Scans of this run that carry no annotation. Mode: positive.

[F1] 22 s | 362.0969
97.029, int 302
98.975, int 158
127.039, int 594
145.050, int 419
161.025, int 203
170.033, int 206
170.995, int 231
182.034, int 578
191.037, int 1000
195.016, int 184
200.043, int 259
201.007, int 210
203.052, int 172
219.019, int 232
237.027, int 259
261.026, int 455
263.061, int 152
272.066, int 197
279.038, int 664
281.069, int 155
321.050, int 162
347.089, int 278

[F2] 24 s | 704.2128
145.050, int 32
163.061, int 100
204.087, int 39
325.113, int 41
353.092, int 40
362.096, int 234
365.105, int 1000
366.109, int 67

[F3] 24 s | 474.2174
86.098, int 228
91.041, int 57
97.029, int 47
116.880, int 126
127.038, int 49
132.074, int 59
132.102, int 1000
145.048, int 103
146.062, int 47
163.066, int 53
191.040, int 31
200.044, int 60
214.983, int 32
221.022, int 41
226.067, int 42
258.110, int 31
365.099, int 30
393.072, int 38
400.200, int 38

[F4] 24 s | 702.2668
127.039, int 49
145.050, int 178
163.061, int 530
164.062, int 32
263.059, int 38
272.064, int 65
281.070, int 64
325.112, int 187
343.123, int 77
353.092, int 127
362.096, int 1000
363.099, int 65
365.105, int 147

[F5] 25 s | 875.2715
353.092, int 28
362.097, int 1000
363.098, int 67
364.095, int 22
533.155, int 120
533.653, int 46
534.156, int 21

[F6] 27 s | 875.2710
353.093, int 38
362.097, int 1000
363.099, int 83
533.153, int 118
533.654, int 50
534.159, int 25

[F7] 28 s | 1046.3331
163.061, int 61
204.086, int 21
325.114, int 69
343.120, int 52
353.098, int 21
362.097, int 1000
363.099, int 63
365.106, int 225
366.111, int 23
366.143, int 56
533.155, int 416
533.654, int 196
534.152, int 42

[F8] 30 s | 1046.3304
145.057, int 21
163.059, int 55
325.114, int 77
343.123, int 62
362.096, int 1000
363.100, int 95
365.103, int 198
366.139, int 22
533.155, int 349
533.658, int 168
534.158, int 70
534.660, int 31

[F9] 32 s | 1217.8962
138.055, int 48
168.066, int 40
204.085, int 136
325.111, int 77
343.117, int 60
360.151, int 49
362.098, int 1000
363.097, int 78
364.101, int 40
365.105, int 250
366.140, int 261
367.139, int 56
381.077, int 39
512.198, int 95
533.153, int 683
533.655, int 252
534.158, int 122
534.659, int 48
556.166, int 36
704.213, int 110
876.298, int 184
877.316, int 31

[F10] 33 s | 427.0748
98.975, int 60
138.051, int 115
153.029, int 69
158.992, int 61
161.026, int 60
168.067, int 105
170.994, int 170
185.011, int 111
189.006, int 72
191.037, int 58
195.011, int 105
201.006, int 368
202.109, int 78
207.022, int 70
219.020, int 137
227.113, int 58
237.033, int 77
261.025, int 534
262.028, int 60
279.037, int 1000
321.052, int 67
362.101, int 76

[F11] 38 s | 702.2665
91.040, int 29
145.051, int 94
163.060, int 371
164.068, int 24
181.070, int 30
191.040, int 24
263.060, int 25
272.065, int 68
281.069, int 42
325.113, int 137
343.123, int 45
344.087, int 38
353.093, int 111
354.095, int 23
362.098, int 1000
363.100, int 47
365.105, int 167

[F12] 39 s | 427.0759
140.988, int 78
152.019, int 55
158.993, int 188
170.995, int 214
177.007, int 214
182.996, int 112
185.011, int 63
189.011, int 56
191.036, int 117
193.988, int 55
194.996, int 151
201.005, int 234
219.019, int 106
231.019, int 81
237.023, int 123
242.103, int 57
248.005, int 66
261.027, int 432
279.039, int 1000
280.034, int 73
297.042, int 121
321.055, int 87

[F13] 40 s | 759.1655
261.029, int 204
274.100, int 77
279.039, int 368
321.048, int 414
323.053, int 94
359.002, int 76
365.109, int 218
366.110, int 82
374.340, int 77
381.061, int 103
390.089, int 87
393.067, int 264
417.044, int 303
435.058, int 573
436.063, int 82
437.039, int 82
437.070, int 110
481.120, int 72
483.104, int 1000
484.106, int 176
603.147, int 559
604.142, int 131

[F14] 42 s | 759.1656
98.976, int 84
163.021, int 63
258.006, int 81
261.024, int 130
279.043, int 201
297.048, int 63
321.049, int 507
322.055, int 113
365.110, int 85
393.068, int 137
399.077, int 68
413.460, int 74
417.044, int 495
435.058, int 345
437.053, int 303
483.103, int 1000
484.105, int 299
485.108, int 71
488.057, int 64
603.150, int 359
604.150, int 111
624.151, int 71

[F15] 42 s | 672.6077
182.036, int 214
191.041, int 303
200.046, int 400
218.051, int 90
242.063, int 69
263.053, int 115
272.062, int 212
273.071, int 90
279.037, int 91
281.070, int 153
282.066, int 69
321.051, int 149
333.052, int 117
353.094, int 363
354.103, int 80
355.101, int 72
362.098, int 1000
363.101, int 98
365.117, int 119
432.032, int 75
483.092, int 68
622.022, int 87

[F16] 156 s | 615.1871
279.089, int 34
301.072, int 123
337.104, int 1000
338.105, int 230
339.109, int 44
340.108, int 68
466.076, int 26
476.999, int 23

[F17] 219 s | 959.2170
143.120, int 84
173.120, int 51
183.149, int 116
184.165, int 53
189.124, int 82
212.144, int 66
213.108, int 53
262.111, int 52
286.176, int 1000
286.240, int 50
356.195, int 50
385.237, int 99
556.749, int 56
568.590, int 52
590.853, int 59
660.969, int 56
705.941, int 51
713.982, int 50
770.339, int 50
776.374, int 53
889.387, int 51
925.441, int 62

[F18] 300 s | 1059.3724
129.101, int 142
169.134, int 180
183.147, int 418
197.126, int 140
198.127, int 134
211.145, int 335
226.117, int 1000
227.118, int 139
239.111, int 133
243.143, int 149
257.122, int 150
280.165, int 144
323.166, int 139
408.262, int 166
422.242, int 126
436.254, int 285
452.286, int 130
453.244, int 192
454.250, int 126
598.308, int 176
697.372, int 140
729.410, int 236

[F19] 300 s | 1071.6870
129.103, int 235
183.148, int 776
197.129, int 222
198.126, int 432
211.144, int 604
226.119, int 1000
257.124, int 220
309.158, int 230
323.170, int 374
327.165, int 306
339.203, int 281
408.258, int 217
426.232, int 236
436.255, int 581
440.253, int 226
493.278, int 230
507.218, int 268
511.287, int 356
624.372, int 320
753.443, int 272
946.537, int 216
1059.609, int 247

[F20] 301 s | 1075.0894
110.073, int 204
183.148, int 662
198.122, int 265
205.118, int 142
211.145, int 336
226.119, int 1000
226.156, int 216
227.125, int 145
309.156, int 150
323.172, int 256
327.166, int 195
354.174, int 226
426.233, int 178
436.253, int 351
507.223, int 155
511.290, int 260
598.313, int 167
624.367, int 203
640.373, int 213
697.374, int 143
753.439, int 176
1059.623, int 150

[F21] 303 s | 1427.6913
183.148, int 311
198.122, int 127
211.144, int 277
226.118, int 1000
227.123, int 156
323.171, int 294
327.169, int 201
408.262, int 167
436.257, int 757
437.256, int 243
470.245, int 164
511.289, int 306
598.299, int 299
624.371, int 271
640.376, int 235
697.367, int 123
834.508, int 116
893.490, int 133
1016.574, int 118
1059.629, int 139
1190.176, int 205
1190.409, int 130

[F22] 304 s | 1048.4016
115.086, int 213
169.133, int 168
183.150, int 562
198.121, int 165
211.144, int 399
226.119, int 1000
240.103, int 157
245.129, int 138
323.169, int 213
334.182, int 133
354.178, int 270
426.234, int 220
436.249, int 325
453.248, int 343
512.285, int 146
566.331, int 178
598.296, int 219
624.366, int 273
697.376, int 193
834.498, int 134
862.475, int 137
946.558, int 140

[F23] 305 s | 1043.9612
115.086, int 149
169.133, int 118
183.150, int 463
211.144, int 440
226.119, int 1000
226.154, int 169
227.122, int 126
245.131, int 177
294.188, int 144
321.192, int 128
323.165, int 219
324.226, int 133
339.206, int 124
408.256, int 172
436.242, int 150
440.249, int 160
453.255, int 143
507.217, int 131
511.293, int 160
552.320, int 124
729.410, int 144
862.476, int 122

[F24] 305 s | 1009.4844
101.072, int 189
115.087, int 142
169.132, int 107
183.150, int 335
198.123, int 151
211.144, int 209
226.119, int 1000
227.120, int 181
268.165, int 141
323.172, int 246
324.224, int 112
339.209, int 205
340.162, int 176
408.256, int 166
410.240, int 112
453.243, int 175
470.245, int 113
598.309, int 172
624.370, int 228
640.897, int 108
697.365, int 116
753.437, int 120

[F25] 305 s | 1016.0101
136.075, int 154
169.140, int 156
183.148, int 418
209.092, int 157
211.144, int 191
226.118, int 1000
233.130, int 202
242.147, int 218
282.184, int 239
323.175, int 227
327.160, int 242
339.212, int 148
341.189, int 157
436.253, int 174
453.241, int 192
507.220, int 181
511.286, int 161
584.330, int 146
598.304, int 141
624.379, int 223
753.438, int 147
889.535, int 160

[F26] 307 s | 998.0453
110.072, int 223
183.148, int 477
197.127, int 158
198.122, int 157
211.144, int 308
226.119, int 1000
227.127, int 181
233.125, int 205
260.099, int 138
268.163, int 141
323.167, int 234
339.201, int 140
354.175, int 156
355.179, int 141
421.279, int 148
453.246, int 210
507.225, int 145
511.287, int 160
624.375, int 204
631.372, int 160
663.418, int 154
862.486, int 260

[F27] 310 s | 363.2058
110.980, int 26
183.068, int 64
184.072, int 38
201.079, int 103
219.090, int 169
235.081, int 20
237.101, int 1000
238.102, int 62
239.105, int 30
255.111, int 79
357.234, int 22
363.209, int 31

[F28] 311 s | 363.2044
130.998, int 20
149.017, int 25
161.016, int 27
183.034, int 29
183.069, int 102
201.080, int 65
208.057, int 33
219.091, int 221
220.092, int 26
235.069, int 31
237.101, int 1000
239.107, int 30
245.074, int 24
247.085, int 29
253.112, int 22
255.112, int 42
259.010, int 24
267.974, int 22
272.978, int 22

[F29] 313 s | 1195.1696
183.148, int 555
211.144, int 440
226.119, int 1000
252.108, int 239
268.130, int 425
286.141, int 833
287.140, int 214
327.166, int 264
371.223, int 341
381.210, int 596
382.213, int 265
399.223, int 528
436.255, int 631
437.256, int 225
448.225, int 221
511.286, int 264
624.372, int 285
862.481, int 260
946.536, int 265
1059.618, int 322
1060.615, int 265
1143.650, int 484

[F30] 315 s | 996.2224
169.134, int 246
183.149, int 517
211.143, int 300
226.119, int 1000
257.125, int 200
268.126, int 436
282.180, int 161
286.137, int 341
323.173, int 311
325.185, int 172
327.165, int 211
354.178, int 309
381.216, int 265
399.223, int 295
436.257, int 433
453.240, int 176
507.225, int 239
511.283, int 300
598.308, int 202
624.371, int 396
697.370, int 246
922.491, int 185

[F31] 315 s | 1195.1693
169.132, int 344
183.150, int 489
184.154, int 254
211.144, int 506
226.119, int 1000
268.132, int 646
286.139, int 617
287.148, int 251
323.169, int 418
327.173, int 247
371.226, int 243
381.213, int 631
382.216, int 266
399.225, int 675
436.257, int 504
437.250, int 292
511.284, int 360
598.300, int 362
624.368, int 285
1059.622, int 335
1060.617, int 351
1143.663, int 300

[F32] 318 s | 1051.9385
155.117, int 204
169.134, int 140
183.150, int 465
197.127, int 227
203.118, int 383
205.119, int 169
211.141, int 228
226.119, int 1000
280.172, int 196
309.156, int 148
323.171, int 172
354.176, int 267
408.226, int 142
410.251, int 150
436.261, int 308
437.260, int 143
438.307, int 144
484.257, int 150
511.282, int 187
577.303, int 153
624.379, int 141
697.369, int 167

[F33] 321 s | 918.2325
136.078, int 183
183.147, int 385
198.123, int 143
199.180, int 158
211.143, int 267
212.143, int 291
217.138, int 224
226.117, int 1000
226.157, int 147
227.118, int 150
230.109, int 142
233.131, int 151
243.145, int 183
323.173, int 178
327.163, int 205
354.175, int 184
356.187, int 155
436.254, int 165
507.228, int 162
511.290, int 212
598.293, int 217
812.453, int 177

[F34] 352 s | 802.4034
138.131, int 42
190.093, int 42
215.014, int 42
220.038, int 263
250.042, int 40
251.053, int 62
268.063, int 47
275.128, int 39
337.275, int 1000
338.281, int 241
339.282, int 46
362.036, int 42
394.941, int 39
437.192, int 128
437.780, int 49
445.538, int 39
556.309, int 69
559.799, int 43
586.317, int 42
602.198, int 40
604.355, int 50
645.197, int 41

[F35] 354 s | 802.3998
140.067, int 55
145.028, int 58
147.121, int 54
198.120, int 58
199.107, int 81
220.037, int 244
221.104, int 61
258.933, int 53
268.057, int 116
294.032, int 58
337.273, int 1000
338.280, int 245
342.097, int 54
375.931, int 83
437.189, int 200
461.430, int 54
466.141, int 82
539.077, int 59
603.192, int 56
622.370, int 56
703.978, int 58
779.784, int 64

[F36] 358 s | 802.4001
95.084, int 38
106.072, int 83
122.059, int 88
152.071, int 171
184.074, int 51
188.089, int 101
220.036, int 238
250.048, int 67
268.057, int 38
337.275, int 1000
338.279, int 157
400.252, int 40
478.288, int 96
538.294, int 248
539.293, int 122
556.302, int 788
557.304, int 242
558.309, int 46
565.700, int 40
568.302, int 53
586.312, int 101
766.389, int 93

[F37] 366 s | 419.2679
211.100, int 148
229.111, int 173
230.112, int 22
247.122, int 536
248.125, int 45
265.132, int 1000
266.135, int 119
283.143, int 105

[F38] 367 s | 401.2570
211.101, int 130
229.111, int 189
247.122, int 465
248.123, int 56
249.151, int 65
265.131, int 1000
266.136, int 98
283.142, int 106
284.144, int 21

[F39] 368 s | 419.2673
211.099, int 108
229.112, int 192
247.121, int 643
248.125, int 74
265.132, int 1000
266.138, int 88
283.142, int 116
419.266, int 32

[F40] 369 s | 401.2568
72.972, int 21
195.127, int 27
211.099, int 89
217.125, int 20
229.109, int 156
230.103, int 25
247.076, int 24
247.120, int 601
248.126, int 59
249.156, int 80
252.928, int 21
265.132, int 1000
266.133, int 106
267.136, int 25
283.141, int 104

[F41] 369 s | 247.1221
107.059, int 65
132.927, int 72
145.063, int 60
169.040, int 62
187.060, int 54
205.076, int 53
211.105, int 268
215.093, int 78
223.019, int 56
229.112, int 309
230.122, int 103
231.153, int 66
247.121, int 1000

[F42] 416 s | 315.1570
95.087, int 37
107.087, int 42
116.974, int 63
126.984, int 43
134.997, int 37
148.968, int 42
170.971, int 56
173.035, int 43
179.053, int 37
179.127, int 43
239.130, int 197
255.110, int 63
257.144, int 325
267.079, int 41
271.097, int 84
275.113, int 44
275.152, int 1000
276.155, int 73
293.165, int 427
294.167, int 73
309.147, int 70
311.176, int 53

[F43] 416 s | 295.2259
91.054, int 21
107.082, int 22
110.996, int 22
122.107, int 21
147.119, int 37
165.128, int 33
171.113, int 22
178.978, int 25
213.097, int 21
239.129, int 148
240.136, int 40
257.144, int 283
258.151, int 55
261.136, int 40
275.153, int 1000
276.157, int 177
277.160, int 55
293.161, int 429

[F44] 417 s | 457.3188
239.131, int 144
257.142, int 245
258.145, int 23
275.153, int 1000
276.155, int 115
277.185, int 55
293.162, int 448
294.166, int 57
311.173, int 55

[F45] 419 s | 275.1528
84.961, int 42
110.976, int 15
119.014, int 13
129.021, int 15
136.954, int 13
138.999, int 15
154.081, int 13
165.011, int 18
215.092, int 17
231.096, int 28
237.116, int 18
239.131, int 235
239.197, int 15
240.133, int 55
241.165, int 15
242.130, int 22
245.102, int 18
257.142, int 316
258.140, int 25
261.135, int 15
265.145, int 16
275.154, int 1000

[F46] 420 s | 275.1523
84.962, int 17
107.089, int 19
111.014, int 18
131.005, int 14
134.996, int 16
141.027, int 20
150.071, int 13
152.063, int 15
153.021, int 13
165.049, int 23
187.057, int 14
203.063, int 14
209.063, int 18
238.121, int 14
239.131, int 212
239.170, int 19
240.140, int 32
256.260, int 17
257.141, int 319
258.149, int 39
261.138, int 24
275.153, int 1000

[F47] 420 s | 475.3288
239.134, int 217
240.134, int 36
241.168, int 26
257.144, int 182
258.143, int 57
275.153, int 1000
276.155, int 62
277.160, int 36
293.162, int 327
293.237, int 20
294.168, int 56
311.173, int 71
353.203, int 26
439.295, int 23
449.041, int 22
457.336, int 25
473.345, int 25

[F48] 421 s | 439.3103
100.087, int 30
151.011, int 23
166.994, int 30
174.953, int 27
181.062, int 27
182.017, int 24
211.977, int 24
235.041, int 24
238.109, int 23
239.015, int 30
239.131, int 148
257.141, int 237
258.144, int 30
275.153, int 1000
276.159, int 134
291.039, int 23
293.163, int 454
294.164, int 40
295.173, int 28
311.169, int 31
319.194, int 22
437.184, int 30

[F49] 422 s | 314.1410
97.103, int 63
98.990, int 66
105.032, int 159
123.083, int 63
147.034, int 61
171.015, int 65
174.993, int 66
239.130, int 89
240.132, int 58
251.071, int 110
255.104, int 68
257.142, int 292
271.101, int 124
275.152, int 1000
275.310, int 65
276.154, int 128
277.145, int 84
290.127, int 61
291.125, int 72
292.130, int 62
293.163, int 197
311.173, int 63

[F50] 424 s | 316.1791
105.035, int 35
129.000, int 36
140.001, int 48
140.979, int 44
142.912, int 38
149.060, int 143
150.059, int 37
162.969, int 38
209.023, int 38
215.994, int 39
239.132, int 192
240.144, int 44
257.145, int 418
271.235, int 42
275.152, int 1000
276.155, int 219
277.167, int 34
291.122, int 67
293.162, int 310
309.128, int 49
309.158, int 36
311.175, int 36

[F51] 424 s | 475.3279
149.012, int 34
159.000, int 20
192.977, int 22
239.130, int 135
257.144, int 201
258.154, int 26
275.153, int 1000
276.152, int 125
277.152, int 27
289.149, int 28
293.162, int 412
294.168, int 58
298.170, int 29
309.134, int 37
311.186, int 63
312.166, int 22
341.204, int 49
473.291, int 22
473.330, int 20

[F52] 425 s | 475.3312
174.946, int 37
179.105, int 43
205.039, int 36
239.132, int 202
240.133, int 76
249.248, int 38
257.141, int 375
273.140, int 41
274.143, int 39
275.152, int 1000
275.317, int 38
276.161, int 143
277.183, int 42
291.945, int 37
293.160, int 635
293.195, int 77
294.165, int 46
295.087, int 59
311.175, int 67
341.198, int 47
381.132, int 35
457.331, int 46

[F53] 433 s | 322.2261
79.015, int 54
95.050, int 44
112.036, int 62
121.035, int 47
127.041, int 49
131.002, int 261
149.014, int 235
167.025, int 436
167.066, int 45
185.033, int 54
223.052, int 260
229.216, int 93
251.122, int 54
267.163, int 121
275.150, int 55
279.147, int 73
285.175, int 434
285.241, int 126
286.251, int 50
301.178, int 48
303.185, int 1000
304.186, int 187

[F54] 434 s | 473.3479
112.031, int 288
131.001, int 192
137.012, int 79
149.012, int 267
167.024, int 281
217.127, int 461
223.051, int 765
224.052, int 125
267.161, int 137
285.177, int 263
285.239, int 157
303.186, int 1000
304.186, int 239
321.194, int 301
322.228, int 605
322.728, int 203
339.203, int 114
341.197, int 164
359.209, int 593
360.217, int 103
377.220, int 465
473.342, int 88

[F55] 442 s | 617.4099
131.019, int 48
136.010, int 44
184.080, int 59
299.203, int 41
303.192, int 64
315.164, int 1000
316.170, int 273
317.180, int 46
320.002, int 45
325.231, int 39
333.174, int 440
334.168, int 52
337.236, int 39
341.203, int 54
393.974, int 64
413.987, int 40
455.991, int 40
459.210, int 44
476.002, int 46
477.988, int 44
540.003, int 134
614.049, int 42

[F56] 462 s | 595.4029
301.198, int 48
317.179, int 756
318.184, int 127
335.190, int 1000
336.192, int 223
353.201, int 32

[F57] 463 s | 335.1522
116.986, int 114
139.003, int 102
140.987, int 267
142.999, int 175
149.011, int 149
156.978, int 99
167.021, int 148
169.012, int 119
174.993, int 226
176.990, int 106
183.035, int 99
185.009, int 179
186.987, int 157
189.004, int 236
191.006, int 148
198.017, int 114
199.024, int 175
225.039, int 100
229.067, int 116
317.178, int 1000
318.176, int 160
333.151, int 156

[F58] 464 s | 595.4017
301.200, int 33
317.180, int 654
318.184, int 109
335.189, int 1000
336.194, int 185
337.196, int 43
353.203, int 25

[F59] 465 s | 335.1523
140.984, int 204
142.985, int 129
142.999, int 100
157.014, int 176
158.994, int 132
160.992, int 115
165.005, int 124
167.002, int 129
167.020, int 125
170.992, int 200
174.988, int 96
185.012, int 134
189.007, int 97
199.011, int 143
203.014, int 111
205.049, int 103
227.097, int 117
251.060, int 103
317.180, int 1000
318.178, int 237
331.131, int 105
333.154, int 152

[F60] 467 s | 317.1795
105.035, int 152
119.089, int 104
128.987, int 166
133.929, int 92
142.064, int 134
143.000, int 92
155.041, int 98
161.020, int 112
165.004, int 326
165.126, int 105
183.034, int 191
209.082, int 114
213.095, int 95
216.116, int 91
231.090, int 128
233.107, int 96
245.113, int 146
256.261, int 98
277.111, int 124
285.156, int 104
289.153, int 94
317.179, int 1000

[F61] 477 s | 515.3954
121.036, int 110
131.003, int 342
149.012, int 219
167.023, int 271
223.050, int 806
231.145, int 477
239.236, int 112
240.143, int 127
295.196, int 307
296.202, int 112
313.204, int 396
313.274, int 176
331.216, int 1000
332.220, int 115
333.219, int 118
349.231, int 149
350.254, int 748
350.762, int 311
351.258, int 133
387.245, int 765
388.245, int 188
405.251, int 433

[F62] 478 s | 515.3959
112.028, int 265
131.003, int 135
149.015, int 138
167.024, int 496
171.010, int 79
223.049, int 737
231.142, int 532
273.091, int 81
295.196, int 364
296.199, int 86
313.205, int 604
313.273, int 164
314.212, int 163
331.217, int 1000
331.257, int 135
349.224, int 250
350.258, int 464
350.759, int 193
351.262, int 199
387.240, int 652
405.249, int 313
406.258, int 116

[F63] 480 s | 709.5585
353.265, int 1000
354.271, int 222
363.264, int 38
379.283, int 905
380.286, int 221
381.289, int 22

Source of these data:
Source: Homo sapiens
Instrument: maXis
Material: breast milk
Extract: methanol-water (4:1)
Clinical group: healthy
Method: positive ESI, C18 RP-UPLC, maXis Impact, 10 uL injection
